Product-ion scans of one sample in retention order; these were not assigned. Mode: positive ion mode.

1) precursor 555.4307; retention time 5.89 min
 Peak m/z       int
-------------------
  236.128       189
  254.139       232
  279.157        68
  331.164       132
  391.282       999
  443.289       306
  512.430        49

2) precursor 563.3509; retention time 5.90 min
 Peak m/z       int
-------------------
   97.028        13
  107.086        42
  109.065        12
  133.065        61
  135.080        61
  151.075       106
  161.060        53
  169.086        31
  179.070       196
  197.081       507
  239.092        95
  257.103        34
  279.083        40
  331.188        11
  391.207        50
  451.232        51
  503.334       278
  563.348       999

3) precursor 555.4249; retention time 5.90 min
 Peak m/z       int
-------------------
  119.897        49
  236.129       114
  254.139       278
  260.031        55
  314.086        62
  331.163       460
  341.679        61
  391.283       583
  433.800        53
  443.288       999
  495.672        57

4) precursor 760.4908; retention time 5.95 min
 Peak m/z       int
-------------------
  237.110       273
  242.154        31
  270.149        60
  274.144        34
  283.118        62
  288.160        68
  293.172       379
  316.155        67
  320.149       105
  335.218       107
  338.160        68
  344.185        33
  362.161        99
  588.351        91
  644.414        62
  648.452        86
  700.478       160
  760.483       999

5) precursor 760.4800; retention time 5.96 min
 Peak m/z       int
-------------------
  237.110       516
  276.160        38
  288.161        33
  292.152        34
  293.172       374
  302.138        99
  316.155        86
  320.151       144
  335.218       118
  338.159       131
  362.162        73
  421.255        78
  536.331        32
  588.350       112
  647.451        34
  648.459       156
  700.472       231
  760.472       999

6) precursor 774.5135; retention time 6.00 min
 Peak m/z       int
-------------------
  242.154        69
  243.139        24
  260.164        91
  261.149        21
  270.149        77
  288.159       111
  306.170        63
  316.155        50
  334.165       113
  352.176        39
  430.221        30
  490.241        18
  542.346        43
  602.368        48
  654.470        26
  662.390        24
  714.492       140
  774.514       999

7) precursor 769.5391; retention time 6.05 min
 Peak m/z       int
-------------------
  153.056        24
  171.066        34
  288.161        66
  315.209        33
  317.223        89
  325.192        25
  334.164       168
  343.203        31
  352.177       219
  389.208        84
  407.218        23
  408.244        38
  421.256       301
  430.293       175
  477.323        57
  486.361        23
  605.405        72
  769.536       999

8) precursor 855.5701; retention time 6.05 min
 Peak m/z       int
-------------------
  269.103        49
  323.212        49
  341.222       164
  351.208        47
  369.218       181
  387.229       183
  388.248        58
  397.213        56
  415.224       302
  421.256       360
  433.232       234
  477.318       193
  516.328       200
  572.394        60
  631.416        47
  643.651        42
  691.436       207
  855.573       999

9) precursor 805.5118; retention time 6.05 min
 Peak m/z       int
-------------------
  143.008        52
  229.753        53
  263.743        56
  473.342        60
  633.359       292
  683.583        78
  745.482       283
  805.507       999

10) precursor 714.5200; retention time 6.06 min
 Peak m/z       int
-------------------
  120.966       213
  159.080        44
  162.983        40
  164.009       202
  187.076       127
  189.092        37
  205.087       118
  219.008        40
  223.095        46
  233.081       147
  251.092       326
  269.102       999
  311.109        59
  325.165       331
  519.277        54
  555.281        44
  573.482        40
  631.408        38

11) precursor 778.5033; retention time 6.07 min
 Peak m/z       int
-------------------
  208.097       121
  226.107        58
  231.102        67
  236.093        37
  249.113        39
  254.102       175
  259.097       133
  272.112        59
  277.107        67
  278.111        55
  295.117       185
  296.120       121
  310.163        62
  338.232        42
  366.228        47
  696.502        37
  718.480       193
  778.500       999

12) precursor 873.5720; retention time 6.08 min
 Peak m/z       int
-------------------
  219.150        39
  281.174        38
  286.143        38
  303.170       119
  308.164        36
  321.181       162
  326.176        50
  331.164        53
  349.176        54
  377.243        62
  388.833        38
  390.192        51
  507.309        39
  619.428        39
  641.403        38
  753.543        41
  813.558       460
  873.569       999

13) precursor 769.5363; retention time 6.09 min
 Peak m/z       int
-------------------
  105.055        25
  171.066        70
  217.170        23
  303.207        25
  317.223       254
  325.189        22
  334.166        30
  343.203        29
  345.218        95
  361.237        27
  388.245       103
  389.209       119
  421.256       407
  430.295       153
  477.319       182
  486.357        85
  605.409        27
  769.535       999

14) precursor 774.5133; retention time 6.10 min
 Peak m/z       int
-------------------
   77.955        21
  112.010        26
  242.155        44
  260.166        29
  261.149        39
  270.149        37
  288.159       144
  306.169        36
  316.155       113
  334.165       193
  352.177       107
  361.842        28
  561.014        32
  714.502        36
  738.645        36
  774.515       999

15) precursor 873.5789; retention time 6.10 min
 Peak m/z       int
-------------------
  148.053        25
  151.040        29
  278.048        28
  285.160        44
  286.143        46
  303.170        67
  321.182       132
  330.654        33
  367.186        40
  377.242        38
  378.985        35
  405.239        37
  431.340        33
  619.431        35
  701.441        58
  813.558       516
  873.574       999

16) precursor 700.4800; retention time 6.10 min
 Peak m/z       int
-------------------
  120.966        45
  164.009        67
  228.139        47
  246.149        52
  256.133       106
  261.109        23
  274.144        89
  284.128        22
  292.154        34
  302.139        78
  320.149       266
  416.206        45
  528.330       102
  537.489        26
  559.470        29
  588.353        51
  640.456       130
  700.477       999

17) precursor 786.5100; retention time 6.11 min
 Peak m/z       int
-------------------
  226.160        29
  227.144        36
  254.154       135
  255.138        59
  272.164        69
  273.148        37
  282.149       145
  300.159       222
  318.170        90
  328.154        73
  346.165       243
  364.176        94
  442.220        40
  554.346        82
  614.366        82
  666.469        51
  726.492       179
  786.514       999

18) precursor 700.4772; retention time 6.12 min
 Peak m/z       int
-------------------
  164.009        26
  173.060        31
  201.127        33
  228.138       107
  229.123        42
  246.149        96
  256.133       176
  274.144       114
  284.128        33
  292.154        54
  302.139        99
  320.149       272
  416.205        73
  445.256        21
  528.330       140
  588.352        42
  640.455       153
  700.477       999

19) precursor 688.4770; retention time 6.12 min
 Peak m/z       int
-------------------
  216.139        56
  222.150        30
  234.148        21
  235.132        19
  244.133        57
  262.144        30
  264.160        60
  280.154        16
  290.139        19
  307.188        18
  308.149        74
  392.027        16
  516.331       120
  576.355        66
  628.453       171
  688.476       999

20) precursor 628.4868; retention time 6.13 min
 Peak m/z       int
-------------------
  133.065        25
  161.060        96
  179.071       145
  189.055        30
  192.066        60
  207.065       289
  225.076       999
  243.087        25
  258.148        75
  276.159       203
  281.138       159
  299.149       128
  304.154       223
  322.165       828
  337.201        58
  411.274        62
  434.292       145
  568.397        33

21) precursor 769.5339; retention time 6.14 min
 Peak m/z       int
-------------------
  194.118        75
  212.128        28
  216.102        35
  276.121        29
  303.206       523
  317.187       110
  317.223        96
  332.183       751
  343.204        76
  345.218       999
  388.246       534
  389.209       181
  421.259       123
  477.321        29
  519.372        31
  545.383        68
  597.388        28
  769.537       972

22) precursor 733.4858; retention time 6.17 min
 Peak m/z       int
-------------------
  195.003        56
  196.007         6
  207.102         7
  217.085         8
  233.081        19
  235.096         9
  251.092         8
  279.086        25
  297.097        21
  337.091         8
  431.204         9
  449.216        60
  521.398         7
  561.340       165
  621.365        44
  673.464       149
  733.486       999

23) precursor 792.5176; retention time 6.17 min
 Peak m/z       int
-------------------
  189.096        57
  208.097       325
  227.183        62
  236.094        64
  254.102       315
  296.113        69
  314.124       300
  338.231        68
  366.231        70
  408.239        82
  426.249       376
  538.375       427
  650.501       244
  732.501       244
  792.522       999

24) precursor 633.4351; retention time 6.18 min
 Peak m/z       int
-------------------
  279.047        10
  297.059        33
  391.176        23
  409.184       157
  409.234         8
  477.319         9
  503.314         9
  521.309       362
  633.435       999

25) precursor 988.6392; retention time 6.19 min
 Peak m/z       int
-------------------
   91.925        45
  142.900        39
  294.186        34
  304.166        39
  305.072        38
  322.181       151
  340.192       232
  350.178        69
  358.202        81
  368.186       203
  386.198       133
  897.703        39
  928.612       125
  988.633       999

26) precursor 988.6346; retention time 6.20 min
 Peak m/z       int
-------------------
  322.180       203
  340.192       230
  350.175        76
  358.201        45
  368.187       244
  386.197       165
  414.190        56
  432.202        66
  868.584        44
  928.607        72
  988.632       999

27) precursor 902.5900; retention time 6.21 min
 Peak m/z       int
-------------------
  268.171        32
  286.181        63
  296.165        91
  314.174       146
  324.161        67
  342.171       140
  360.182        67
  370.165        39
  388.177        69
  406.185        50
  421.254        25
  502.241        25
  558.312        22
  670.434        39
  730.450        37
  782.553        22
  842.576       124
  902.598       999

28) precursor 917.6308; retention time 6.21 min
 Peak m/z       int
-------------------
  101.889        36
  171.136        39
  241.087        57
  243.103        53
  259.098        81
  261.112        65
  271.098        37
  287.091        80
  289.108        49
  305.102        86
  333.097        85
  351.109       150
  481.146        38
  502.081        43
  627.972        40
  656.147        38
  857.602       172
  917.632       999

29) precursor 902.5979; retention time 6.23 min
 Peak m/z       int
-------------------
  268.171        58
  286.181        57
  296.165       149
  314.176       114
  324.160        74
  332.186        58
  342.171       129
  360.183        44
  370.164        85
  388.175        96
  406.188        50
  519.295        18
  558.307        22
  670.431        65
  730.455        21
  782.558        20
  842.573       143
  902.598       999

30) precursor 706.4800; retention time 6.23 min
 Peak m/z       int
-------------------
  164.071        70
  182.082        63
  196.097        69
  210.076        79
  224.092        56
  235.167        57
  248.089        19
  270.097       100
  308.223        33
  360.215        98
  382.222       127
  400.233        21
  506.346        28
  512.364        23
  534.344       108
  624.485        77
  646.467       603
  706.486       999

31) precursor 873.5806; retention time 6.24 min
 Peak m/z       int
-------------------
  303.170       179
  321.182       328
  333.316        47
  349.175        90
  367.186        80
  379.786        48
  521.866        63
  536.277        50
  645.339        51
  669.429       348
  753.529        92
  813.558       532
  861.687        59
  873.579       999

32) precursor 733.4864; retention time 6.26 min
 Peak m/z       int
-------------------
  103.857        18
  141.179        18
  195.003       160
  233.081        37
  251.091        29
  261.076        23
  279.087        79
  297.097        35
  305.173        30
  319.336        19
  420.710        18
  449.214        79
  483.568        18
  561.339       176
  621.362        34
  652.865        20
  673.465       210
  733.487       999

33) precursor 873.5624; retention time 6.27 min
 Peak m/z       int
-------------------
   85.029        19
   89.993        17
  127.039        16
  132.905        15
  146.961        15
  179.021        15
  405.138        35
  517.289        17
  631.334       149
  645.348       109
  669.431        26
  806.449        22
  813.564        33
  873.556       999

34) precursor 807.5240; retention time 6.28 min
 Peak m/z       int
-------------------
   91.932        47
  201.091        77
  209.080        51
  219.101        70
  227.093        59
  229.087        84
  233.081        86
  247.097       218
  265.108        61
  275.092        76
  293.102       259
  311.111       385
  367.176        95
  387.753        48
  605.148        50
  747.495        65
  760.765        49
  807.528       999

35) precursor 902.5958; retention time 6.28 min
 Peak m/z       int
-------------------
  185.217        25
  268.170        46
  269.154        27
  286.181        31
  296.164       155
  314.174       172
  324.160        43
  342.172       135
  346.166        26
  360.184        35
  370.166        38
  388.177        40
  406.188        28
  614.361        34
  670.433        27
  730.443        42
  842.580       118
  902.600       999

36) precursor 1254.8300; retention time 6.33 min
 Peak m/z       int
-------------------
   91.925        37
   92.105        33
  147.047        33
  163.039       253
  163.113        56
  188.084        47
  203.107       202
  219.102       570
  219.175       327
  259.169       999
  323.160       655
  324.163       263
  591.029        45
 1092.703        42
 1178.864        40

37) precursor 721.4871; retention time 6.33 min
 Peak m/z       int
-------------------
   91.926        21
   95.961        21
   97.975        23
  149.097        20
  175.077        25
  177.092       118
  193.086       156
  195.101        47
  221.081       534
  223.098        92
  239.094        49
  249.076       611
  267.086       378
  285.097       122
  341.161        26
  492.963        22
  661.465        37
  721.488       999

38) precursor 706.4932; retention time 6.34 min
 Peak m/z       int
-------------------
  146.929        51
  232.968        44
  234.149       105
  280.156       105
  352.692        57
  457.805        53
  495.920        57
  594.397       180
  646.469       282
  706.503       999

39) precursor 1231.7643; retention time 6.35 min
 Peak m/z       int
-------------------
  203.144       115
  219.175       999
  301.177       214
  369.204       237
  413.229       147
  427.247       117
  631.397       126
  703.421       194
  733.432       113
  937.567       164
  954.550        76
  994.614        77
 1117.619        65
 1129.692        66
 1156.690        78
 1157.684       347
 1198.768       359
 1231.771       173

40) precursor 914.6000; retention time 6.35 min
 Peak m/z       int
-------------------
  280.168       117
  293.172       109
  298.180        54
  308.164       212
  326.175       236
  330.171        29
  336.159       107
  344.186        87
  354.172       169
  372.181       102
  382.165        93
  400.175        73
  418.187       138
  682.429        71
  742.449        61
  794.554        70
  854.579       168
  914.596       999

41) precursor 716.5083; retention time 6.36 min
 Peak m/z       int
-------------------
  133.831        10
  151.073        56
  166.097        18
  198.087        14
  207.136        38
  211.095        38
  223.095        12
  264.292        12
  279.156        77
  293.173        19
  322.175        11
  322.213        13
  335.219       478
  391.281       108
  463.303        73
  519.369        40
  528.274        11
  716.509       999

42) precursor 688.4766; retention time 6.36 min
 Peak m/z       int
-------------------
  162.959        10
  163.902        10
  352.101        11
  464.226       115
  576.350       263
  688.477       999

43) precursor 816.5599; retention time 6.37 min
 Peak m/z       int
-------------------
  137.058        61
  151.073        92
  210.087        35
  270.149        57
  274.144        33
  288.160        33
  292.156        31
  293.172       702
  316.155        89
  320.150       162
  344.186        31
  362.161        90
  366.201        62
  391.282       268
  617.402        29
  644.414        81
  756.539       143
  816.561       999

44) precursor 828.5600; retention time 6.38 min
 Peak m/z       int
-------------------
  106.926        21
  111.060        23
  254.153        43
  282.148        53
  284.164        82
  300.159        45
  302.174        49
  304.153        30
  310.144        48
  328.155       151
  332.150        53
  374.160       113
  544.289        55
  656.406       107
  768.533       178
  773.760        29
  828.562       999

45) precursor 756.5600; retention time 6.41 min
 Peak m/z       int
-------------------
  161.096        59
  187.075        63
  189.091       140
  205.087        45
  207.102       263
  217.086       120
  219.065        47
  233.081       286
  235.097       240
  237.077        48
  243.066        48
  251.092       132
  255.087       117
  261.076       235
  279.086       629
  297.096       999
  353.161       671
  409.221        95

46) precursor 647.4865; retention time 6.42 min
 Peak m/z       int
-------------------
   84.913       122
  149.060       223
  175.047       129
  193.050       825
  194.871       123
  211.060       635
  229.070       258
  335.221       928
  349.864       146
  359.735       135
  391.245       282
  401.921       148
  423.198       533
  486.974       134
  535.326       999
  587.426       158

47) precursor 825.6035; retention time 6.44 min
 Peak m/z       int
-------------------
  132.032        42
  242.154        89
  260.165       278
  270.150       246
  288.160       283
  306.169       258
  316.155        94
  334.165       965
  352.176       897
  374.232        69
  391.284        47
  429.198        50
  456.961        43
  477.319       488
  486.356       659
  504.241        44
  645.921        43
  825.596       999

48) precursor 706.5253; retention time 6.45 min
 Peak m/z       int
-------------------
  128.034        53
  234.150        31
  260.128       101
  262.145        39
  278.138        34
  280.154        84
  306.132       199
  316.117        35
  324.143       127
  326.161        53
  334.129        87
  352.138        31
  370.149        91
  438.286        32
  464.267        32
  482.272       127
  594.404       213
  706.526       999

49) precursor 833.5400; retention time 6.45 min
 Peak m/z       int
-------------------
   91.058        59
  185.097        96
  203.107        49
  213.091       189
  215.107        50
  231.101       403
  239.094        43
  241.087        50
  249.112       475
  259.096       304
  277.107       559
  295.117       861
  299.060        48
  337.128        44
  355.070       103
  356.072        61
  773.516       102
  833.538       999

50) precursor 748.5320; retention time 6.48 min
 Peak m/z       int
-------------------
   89.020        17
   98.060        17
  200.092        17
  205.086        88
  206.090        21
  228.087        60
  233.082        19
  251.091       103
  252.095        36
  269.102        25
  321.209        18
  422.328        17
  506.351        19
  576.378        33
  636.409        25
  666.527        22
  688.507       182
  748.525       999

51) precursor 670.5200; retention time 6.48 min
 Peak m/z       int
-------------------
  135.081        35
  153.055        44
  161.060        41
  163.076       320
  179.071        37
  181.050       553
  181.086        49
  191.070        34
  207.066       231
  209.081       360
  225.076        48
  235.061       237
  253.071       999
  271.081        51
  309.133       427
  327.144       125
  383.207        84
  447.346        36

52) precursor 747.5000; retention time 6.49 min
 Peak m/z       int
-------------------
  133.101        37
  159.081        60
  161.097        95
  177.091        78
  187.075       101
  189.091        89
  205.086       495
  207.101        58
  223.097       111
  233.081       185
  251.092       667
  269.103       192
  403.209        43
  463.231        61
  575.356       100
  635.373        51
  687.482       136
  747.502       999

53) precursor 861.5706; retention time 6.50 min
 Peak m/z       int
-------------------
   78.985        21
  195.837        22
  259.098        31
  269.080        31
  282.833        23
  287.090        26
  305.101        29
  363.328        23
  451.967        28
  463.411        23
  465.171        31
  577.300        47
  689.419       181
  740.678        28
  801.551       181
  861.571       999

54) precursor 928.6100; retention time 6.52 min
 Peak m/z       int
-------------------
  145.065        35
  280.105        30
  280.169       157
  298.180       156
  299.165        43
  308.165       210
  326.176       296
  336.160        31
  344.187       214
  354.172        44
  372.181       142
  390.191       153
  408.205        43
  696.446        57
  756.474        47
  808.575        34
  868.593       148
  928.611       999

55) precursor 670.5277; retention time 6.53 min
 Peak m/z       int
-------------------
  163.076       191
  181.050       582
  181.086        55
  193.049        25
  207.066       121
  209.081       354
  211.061        87
  213.076        52
  225.076        25
  235.060       162
  253.071       999
  271.081       107
  298.218        26
  309.134       311
  327.145       117
  379.084        27
  434.255        25
  447.349        25

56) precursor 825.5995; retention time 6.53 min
 Peak m/z       int
-------------------
  105.055        25
  153.054        35
  171.065       107
  217.170        41
  317.222       159
  334.164        41
  352.175        93
  361.212        51
  374.230        32
  389.208       143
  407.216        32
  417.296        42
  477.318       501
  486.355       245
  661.465        36
  700.036        26
  713.476        27
  825.598       999

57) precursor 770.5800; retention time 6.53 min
 Peak m/z       int
-------------------
   86.899        25
   90.977       129
  158.965       257
  159.080        40
  177.091        26
  187.075        83
  189.091        54
  205.085       243
  215.071        40
  223.097       119
  226.952       417
  233.081       226
  251.091       626
  269.102       999
  362.929       116
  381.229        85
  658.652        29
  749.878        30

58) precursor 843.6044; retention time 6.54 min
 Peak m/z       int
-------------------
  193.134       105
  232.134        20
  250.146        20
  259.142        19
  277.156        75
  295.165        19
  306.135        18
  323.162        86
  328.152        17
  346.167        19
  347.167        17
  601.417        20
  649.480        25
  671.464        71
  731.478        27
  761.604        19
  783.585       336
  843.602       999

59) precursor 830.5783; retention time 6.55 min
 Peak m/z       int
-------------------
  214.159        34
  239.223        30
  242.153       223
  243.138        75
  260.164       132
  270.149       196
  288.160       270
  306.169        45
  316.154       141
  334.166       210
  352.177        75
  356.146        38
  486.282       111
  598.406        39
  658.429        65
  770.553       140
  773.825        36
  830.575       999

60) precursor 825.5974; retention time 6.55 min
 Peak m/z       int
-------------------
  110.035        40
  113.118        34
  153.054        45
  171.065        66
  274.106        39
  317.223       278
  317.255        45
  352.177        59
  361.215        45
  389.207       161
  394.187        47
  477.320       641
  486.354       303
  825.597       999

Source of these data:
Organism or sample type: Bacillus subtilis
Mass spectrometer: Q Exactive
Study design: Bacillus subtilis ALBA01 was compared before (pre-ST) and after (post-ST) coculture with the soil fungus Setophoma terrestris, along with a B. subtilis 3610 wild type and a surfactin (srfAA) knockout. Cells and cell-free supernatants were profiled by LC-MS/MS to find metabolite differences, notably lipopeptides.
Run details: medium: LB
Data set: Bacilus subtilis fungus interaction II
Tags: B. subtilis, non-targted metabolomics, Microbe-Microbe interaction, Chemical Ecology
